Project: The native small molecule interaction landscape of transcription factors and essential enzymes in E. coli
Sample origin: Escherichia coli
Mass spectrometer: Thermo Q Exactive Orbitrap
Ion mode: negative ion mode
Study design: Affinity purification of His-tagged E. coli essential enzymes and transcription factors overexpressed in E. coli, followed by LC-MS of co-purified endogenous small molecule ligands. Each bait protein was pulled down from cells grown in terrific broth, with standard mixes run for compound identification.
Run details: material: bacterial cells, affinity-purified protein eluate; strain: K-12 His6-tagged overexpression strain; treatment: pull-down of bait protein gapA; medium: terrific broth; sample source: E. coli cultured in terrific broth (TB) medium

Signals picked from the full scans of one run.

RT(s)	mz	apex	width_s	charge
175	137.096	1.2e4	32	-
176	178.071	5.4e4	83	-
177	211.170	1.6e4	106	-
177	117.045	1.5e4	13	-
177	355.340	1.3e4	71	-
177	244.985	9.4e3	14	-
178	116.938	1.4e4	32	-
178	370.872	1.4e4	19	-
178	234.932	1.1e4	18	-
180	558.780	1.4e4	32	-
180	118.997	1.2e4	14	-
180	297.959	1.2e4	10	-
180	134.045	1.0e4	8	-
181	114.055	3.3e4	340	-
181	186.084	1.4e4	37	-
181	141.029	1.4e4	80	-
182	150.063	1.6e4	115	-
184	125.899	4.5e4	10	-
184	269.078	3.1e4	24	-
184	300.018	1.9e4	23	-
184	313.931	1.6e4	12	-
185	224.077	4.7e4	78	-
185	402.006	2.0e4	26	-
185	247.170	1.8e4	12	-
186	167.107	1.2e4	10	-
187	226.108	1.5e4	55	-
189	125.899	4.2e4	12	-
189	227.986	1.4e4	8	-
189	209.154	1.3e4	10	-
190	240.123	1.8e4	27	-
190	164.034	1.2e4	12	-
190	152.985	1.2e4	10	-
193	117.044	1.5e4	36	-
193	137.096	1.4e4	18	-
193	181.013	1.4e4	12	-
193	205.086	1.1e4	9	-
194	158.992	1.2e4	30	-
194	293.175	1.2e4	27	-
195	181.050	1.9e4	169	-
195	261.098	1.8e4	47	-
195	239.059	1.5e4	37	-
195	234.932	1.3e4	22	-
196	215.111	5.4e4	28	-
196	259.082	1.8e4	67	-
196	196.024	1.5e4	44	-
196	149.080	1.2e4	6	-
196	245.066	1.1e4	19	-
196	144.054	1.1e4	41	-
198	242.103	1.7e4	72	-
198	132.065	1.3e4	53	-
198	165.003	1.3e4	28	-
198	107.049	1.2e4	33	-
198	193.107	1.2e4	19	-
198	264.908	1.1e4	24	-
199	169.069	1.6e4	55	-
200	187.115	1.5e4	85	-
200	167.107	1.4e4	19	-
202	239.201	1.1e4	9	-
204	125.899	5.1e4	15	-
204	113.034	3.2e4	330	-
204	235.118	2.1e4	206	-
204	199.006	1.3e4	15	-
204	192.066	1.3e4	29	-
204	350.839	1.2e4	17	-
205	258.134	1.5e4	30	-
205	133.065	1.5e4	104	-
205	223.097	1.3e4	8	-
205	181.013	1.1e4	6	-
207	285.098	1.3e4	9	-
207	247.118	1.2e4	12	-
207	107.016	1.2e4	37	-
207	179.107	1.1e4	18	-
208	137.096	1.5e4	13	-
208	255.160	1.4e4	27	-
209	188.092	3.2e4	36	-
209	152.107	2.7e4	20	-
209	305.124	2.0e4	90	-
209	222.040	2.0e4	12	-
209	150.956	1.9e4	81	-
209	216.095	1.6e4	14	-
209	194.081	1.2e4	17	-
210	195.050	1.3e4	20	-
212	281.160	1.7e4	22	-
213	242.220	2.6e4	306	-
213	257.239	1.8e4	183	-
214	259.155	1.4e4	14	-
214	233.190	1.4e4	103	-
214	107.016	1.3e4	6	-
216	256.082	2.7e4	18	-
216	116.906	2.3e4	40	-
216	251.128	1.3e4	40	-
216	231.123	1.2e4	24	-
217	123.007	4.2e4	367	-
217	201.149	1.5e4	28	-
217	223.097	1.4e4	5	-
217	271.228	1.4e4	19	-
217	209.154	1.2e4	18	-
217	179.091	1.2e4	13	-
217	309.170	1.1e4	10	-
218	303.144	2.4e4	147	-
218	161.063	1.4e4	58	-
219	291.145	5.2e4	27	-
219	118.903	2.3e4	46	-
221	277.165	1.7e4	8	-
221	319.139	1.7e4	32	-
221	109.028	1.6e4	167	-
222	110.035	1.2e4	13	-
223	116.938	2.5e4	91	-
223	328.049	1.6e4	5	-
223	285.098	1.5e4	10	-
223	234.932	1.3e4	9	-
223	221.118	1.2e4	22	-
225	167.034	5.4e4	15	-
225	293.124	3.4e4	19	-
225	167.107	1.5e4	20	-
225	233.924	1.4e4	6	-
225	269.175	1.2e4	18	-
226	307.139	1.8e4	36	-
226	207.102	1.5e4	90	-
226	193.050	1.4e4	42	-
226	116.042	1.4e4	12	-
226	245.139	1.4e4	55	-
226	264.908	1.2e4	12	-
227	226.994	4.1e4	8	-
227	239.067	2.7e4	8	-
227	181.013	1.6e4	15	-
228	146.081	3.6e4	342	-
228	211.170	1.1e4	6	-
230	1381.968	1.5e4	15	-
230	250.144	1.3e4	10	-
231	334.150	5.2e4	10	-
231	341.288	1.6e4	81	-
232	335.171	1.2e5	15	1
232	275.150	2.0e4	76	-
232	169.069	1.6e4	27	-
232	233.190	1.2e4	5	-
232	201.040	1.1e4	13	-
234	171.011	1.9e4	13	-
234	137.096	1.6e4	18	-
234	227.985	1.3e4	9	-
236	151.042	2.1e4	10	-
236	134.972	1.8e4	69	-
236	247.082	1.5e4	76	-
237	125.899	1.0e5	33	-
237	202.108	4.2e4	22	-
237	351.166	4.2e4	17	-
237	269.078	1.9e4	37	-
237	331.139	1.9e4	75	-
237	107.016	1.6e4	20	-
237	137.891	1.6e4	22	-
237	210.040	1.4e4	32	-
237	261.098	1.4e4	24	-
237	195.050	1.3e4	6	-
239	150.008	1.8e4	61	-
239	158.992	1.5e4	26	-
239	187.116	1.5e4	65	-
239	363.166	1.5e4	18	-
239	180.998	1.2e4	10	-
240	325.165	2.9e4	10	-
240	162.981	1.9e4	67	-
240	116.042	1.3e4	37	-
241	286.166	2.4e4	5	-
242	212.092	1.6e4	87	-
242	468.855	1.5e4	27	-
244	166.123	3.4e4	19	-
244	317.124	1.7e4	58	-
245	349.186	3.0e4	28	-
245	188.100	1.7e4	154	-
245	211.170	1.6e4	28	-
245	255.160	1.2e4	10	-
246	210.113	3.6e4	24	-
246	270.215	1.3e4	5	-
246	193.050	1.2e4	9	-
248	253.082	1.1e5	9	-
248	309.170	5.7e4	9	-
248	214.144	3.0e4	9	-
248	170.035	2.3e4	142	-
248	250.071	1.3e4	9	-
249	168.102	2.0e4	202	-
249	1381.969	1.8e4	27	-
249	350.839	1.5e4	40	-
249	201.149	1.4e4	8	-
250	225.185	1.6e4	29	-
250	170.031	1.5e4	10	-
251	405.213	2.3e4	35	-
251	233.924	1.6e4	33	-
251	158.992	1.6e4	14	-
251	178.976	1.4e4	6	-
251	157.013	1.4e4	13	-
253	226.006	2.9e4	153	-
253	121.075	2.7e4	5	-
253	152.985	1.4e4	44	-
253	247.170	1.3e4	8	-
254	330.308	1.6e4	41	-
255	311.186	4.5e4	6	-
255	137.096	1.4e4	19	-
257	125.899	9.4e4	35	-
257	393.213	6.3e4	13	-
257	167.107	1.4e4	14	-
257	269.176	1.2e4	9	-
